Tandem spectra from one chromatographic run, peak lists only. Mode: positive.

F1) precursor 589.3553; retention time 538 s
589.3530 999

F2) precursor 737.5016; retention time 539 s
737.4985 999
737.6614 30

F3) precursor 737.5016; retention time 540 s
737.4990 999

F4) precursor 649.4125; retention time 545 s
649.4103 999

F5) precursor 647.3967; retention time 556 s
647.3950 999

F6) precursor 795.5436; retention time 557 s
795.5407 999
795.7232 28

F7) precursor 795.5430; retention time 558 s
795.5403 999

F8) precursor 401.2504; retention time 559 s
283.2624 999
383.2539 545
341.2465 482
95.0849 452
163.1474 406
351.2300 393
187.1483 382
284.2670 375
149.1310 369
323.2345 361
369.1930 360
133.1009 358
265.1785 349
175.1113 332
173.0954 312
135.1160 308
163.1110 305
81.0693 303
383.2944 301
107.0852 286
171.1160 286
161.1314 284

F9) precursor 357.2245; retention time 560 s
357.2236 999
325.2192 9

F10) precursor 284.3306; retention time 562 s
284.3297 999
268.0519 5

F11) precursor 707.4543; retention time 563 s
707.4521 999

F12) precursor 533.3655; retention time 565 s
533.3639 999

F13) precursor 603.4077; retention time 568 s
603.4054 999
561.3590 6

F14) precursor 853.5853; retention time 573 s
853.5810 999
853.7189 43
853.7850 37

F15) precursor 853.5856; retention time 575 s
853.5816 999
311.2943 5

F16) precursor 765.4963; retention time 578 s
765.4926 999
765.6130 36
765.6654 34

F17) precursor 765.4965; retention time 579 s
765.4924 999
765.6649 29

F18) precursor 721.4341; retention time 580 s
721.4300 999
721.5865 27

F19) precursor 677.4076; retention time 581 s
677.4046 999

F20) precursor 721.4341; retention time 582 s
721.4364 999
694.9832 6
372.1625 5
144.1620 5
456.9595 5
119.8817 5

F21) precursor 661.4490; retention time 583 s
661.4463 999
619.4001 6

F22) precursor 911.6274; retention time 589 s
911.6215 999
911.7725 51
911.8472 39

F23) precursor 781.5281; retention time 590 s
781.5244 999
779.4749 10
184.0739 6

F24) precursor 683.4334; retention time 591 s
683.4304 999

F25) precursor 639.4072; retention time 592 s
639.4044 999

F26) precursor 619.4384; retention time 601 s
619.4363 999

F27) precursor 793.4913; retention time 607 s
793.4879 999
117.0539 14
385.2726 8

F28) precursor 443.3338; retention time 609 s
443.3331 999

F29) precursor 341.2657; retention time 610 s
341.2649 999
309.1836 7

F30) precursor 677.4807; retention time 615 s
677.4775 999
677.6204 32
677.5754 29

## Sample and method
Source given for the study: environmental samples
Instrument: LTQ Orbitrap Elite
Sample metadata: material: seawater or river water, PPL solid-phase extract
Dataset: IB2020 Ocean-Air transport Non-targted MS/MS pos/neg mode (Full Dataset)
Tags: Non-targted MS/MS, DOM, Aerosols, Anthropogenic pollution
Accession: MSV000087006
